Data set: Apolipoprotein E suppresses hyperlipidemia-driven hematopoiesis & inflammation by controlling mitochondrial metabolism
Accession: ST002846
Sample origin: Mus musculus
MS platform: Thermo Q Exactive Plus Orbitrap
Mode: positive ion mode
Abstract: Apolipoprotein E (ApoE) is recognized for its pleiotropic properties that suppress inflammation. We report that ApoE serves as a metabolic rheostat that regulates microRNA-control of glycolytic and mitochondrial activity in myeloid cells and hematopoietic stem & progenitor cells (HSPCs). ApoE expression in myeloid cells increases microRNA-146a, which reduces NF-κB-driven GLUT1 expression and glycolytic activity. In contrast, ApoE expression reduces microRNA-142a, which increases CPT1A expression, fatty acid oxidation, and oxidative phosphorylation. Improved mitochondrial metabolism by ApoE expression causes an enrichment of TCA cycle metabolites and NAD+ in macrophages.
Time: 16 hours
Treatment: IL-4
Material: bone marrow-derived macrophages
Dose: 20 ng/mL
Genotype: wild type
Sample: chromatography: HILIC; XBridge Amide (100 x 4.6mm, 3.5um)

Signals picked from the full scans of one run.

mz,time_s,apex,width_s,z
158.843,323,1.3e5,44,-
235.013,323,9.3e4,37,-
788.542,323,8.1e4,10,-
302.305,323,7.7e4,15,-
150.055,323,7.2e4,31,-
140.871,324,1.1e5,41,-
524.371,328,3.4e5,12,1
544.339,328,1.0e5,14,-
522.355,330,2.1e5,10,1
203.065,330,1.8e5,36,-
496.340,333,7.4e5,12,1
438.298,333,1.2e5,12,-
156.845,333,1.2e5,46,-
80.993,333,9.4e4,67,-
518.321,333,7.0e4,10,-
309.126,335,3.4e5,29,-
202.969,335,3.2e5,56,-
200.997,335,3.1e5,73,-
219.039,335,2.4e5,41,-
528.308,335,2.0e5,9,1
138.938,335,1.6e5,53,-
84.057,335,1.2e5,20,-
219.097,335,1.1e5,46,-
530.324,335,1.0e5,10,-
376.332,335,1.0e5,15,-
181.108,335,9.1e4,27,-
402.097,335,7.5e4,99,-
207.003,335,7.3e4,26,-
247.034,335,6.4e4,29,-
136.940,336,1.1e6,61,-
502.293,336,7.8e5,10,1
186.995,336,2.8e5,49,-
202.172,336,2.1e5,15,-
246.206,336,2.0e5,41,1
526.293,336,2.0e5,9,1
202.170,336,1.9e5,15,-
482.324,336,1.8e5,9,-
235.071,336,1.3e5,49,-
482.360,336,1.3e5,9,-
211.119,336,1.2e5,31,-
205.024,336,1.2e5,39,-
251.077,336,1.0e5,39,-
223.094,336,8.2e4,31,-
262.978,336,7.6e4,43,-
171.149,338,1.6e6,22,1
104.992,338,1.3e6,51,-
120.966,338,1.2e6,61,1
199.001,338,7.8e5,75,-
146.019,338,5.1e5,61,-
218.943,338,2.5e5,56,-
287.146,338,2.1e5,26,-
83.063,338,1.2e5,38,-
480.308,338,1.2e5,10,-
247.004,338,1.0e5,24,-
216.159,338,6.5e4,70,-
204.123,338,6.5e4,46,-
202.188,340,1.5e5,12,-
158.165,340,1.1e5,73,-
203.178,340,8.7e4,10,-
170.096,342,6.9e4,24,-
454.293,342,6.6e4,9,-
202.193,342,6.5e4,12,-
160.133,343,1.0e6,12,1
167.093,345,1.7e6,24,1
660.971,347,1.3e5,10,3
730.582,347,1.1e5,9,-
697.562,347,8.5e4,9,-
714.072,347,6.6e4,10,-
685.652,348,4.0e5,7,-
670.979,348,3.4e5,9,-
675.870,348,2.9e5,10,-
666.086,348,2.9e5,7,-
656.303,348,2.7e5,9,-
671.089,348,2.7e5,9,-
661.195,348,2.5e5,9,-
675.646,348,2.4e5,12,3
661.083,348,2.4e5,9,3
665.975,348,2.4e5,9,-
666.198,348,2.3e5,9,-
651.522,348,2.3e5,7,-
675.757,348,2.3e5,12,3
646.407,348,2.1e5,7,3
690.432,348,2.1e5,9,-
646.631,348,2.0e5,7,-
700.440,348,1.9e5,9,-
651.411,348,1.9e5,9,-
646.519,348,1.8e5,9,-
656.079,348,1.8e5,9,3
649.911,348,1.8e5,9,-
641.737,348,1.7e5,9,-
641.627,348,1.7e5,10,-
636.702,348,1.5e5,7,-
708.442,348,1.3e5,12,-
631.733,348,1.2e5,9,-
661.528,348,1.2e5,12,-
671.311,348,1.1e5,9,-
665.864,348,1.1e5,14,-
695.769,348,1.1e5,9,-
636.846,348,1.1e5,9,-
725.079,348,8.7e4,10,-
741.587,348,8.5e4,7,-
691.807,348,8.5e4,7,2
680.926,348,8.1e4,12,2
724.955,348,7.9e4,7,-
656.637,348,7.6e4,12,-
713.947,348,7.0e4,9,-
749.243,348,6.9e4,15,-
636.903,348,6.7e4,10,-
757.972,348,6.5e4,7,-
741.714,348,6.4e4,12,-
658.516,350,3.1e5,9,-
658.615,350,2.8e5,9,-
649.810,350,2.8e5,7,-
670.867,350,2.7e5,9,3
690.545,350,2.7e5,10,-
685.541,350,2.6e5,10,3
685.764,350,2.4e5,9,-
654.112,350,2.4e5,9,-
671.723,350,2.4e5,9,-
667.320,350,2.4e5,9,-
695.436,350,2.3e5,10,-
640.804,350,2.3e5,9,-
700.329,350,2.3e5,9,-
651.299,350,2.3e5,10,3
649.711,350,2.2e5,9,-
667.521,350,2.2e5,10,-
705.330,350,2.1e5,10,-
636.401,350,2.1e5,7,3
654.213,350,2.0e5,10,-
680.650,350,1.9e5,12,3
663.018,350,1.9e5,7,-
667.419,350,1.9e5,10,-
662.918,350,1.8e5,9,-
649.610,350,1.8e5,9,-
671.824,350,1.8e5,9,-
645.207,350,1.8e5,7,-
695.324,350,1.8e5,10,3
680.532,350,1.8e5,10,3
645.408,350,1.8e5,7,-
705.220,350,1.8e5,9,3
684.932,350,1.8e5,12,2
705.108,350,1.8e5,10,3
671.621,350,1.7e5,12,-
689.233,350,1.7e5,7,-
709.999,350,1.7e5,7,3
641.516,350,1.7e5,12,3
656.190,350,1.7e5,9,3
640.905,350,1.7e5,9,2
680.427,350,1.7e5,10,3
641.005,350,1.7e5,7,-
645.508,350,1.6e5,9,-
684.829,350,1.6e5,7,-
645.308,350,1.6e5,10,-
700.217,350,1.6e5,10,3
653.913,350,1.5e5,9,2
710.112,350,1.5e5,10,-
663.118,350,1.5e5,10,-
685.131,350,1.4e5,10,-
658.817,350,1.4e5,9,-
662.717,350,1.4e5,9,2
662.817,350,1.4e5,12,-
729.677,350,1.3e5,5,-
695.213,350,1.3e5,12,3
690.767,350,1.3e5,12,-
698.137,350,1.3e5,7,-
690.322,350,1.3e5,10,3
714.891,350,1.3e5,7,3
690.879,350,1.2e5,10,-
632.000,350,1.2e5,9,-
709.890,350,1.2e5,10,3
667.120,350,1.2e5,7,2
734.682,350,1.1e5,7,-
658.715,350,1.1e5,10,-
675.924,350,1.1e5,7,2
720.005,350,1.1e5,10,-
719.893,350,1.1e5,7,-
758.098,350,1.0e5,7,-
685.986,350,1.0e5,9,-
724.675,350,9.9e4,9,-
689.533,350,9.9e4,12,-
636.602,350,9.0e4,7,-
666.310,350,8.9e4,12,-
730.122,350,7.9e4,12,3
710.444,350,7.7e4,9,-
730.710,350,7.1e4,10,-
675.424,350,7.1e4,12,-
752.844,350,6.9e4,9,-
672.123,350,6.9e4,9,-
763.473,350,6.5e4,10,-
667.220,352,3.1e5,5,-
654.012,352,2.3e5,9,-
658.415,352,2.0e5,9,2
689.332,352,1.9e5,7,-
676.226,352,1.8e5,9,-
676.024,352,1.6e5,9,2
715.115,352,1.5e5,7,-
684.730,352,1.5e5,7,-
671.923,352,1.4e5,12,-
676.123,352,1.4e5,10,-
676.323,352,1.3e5,10,-
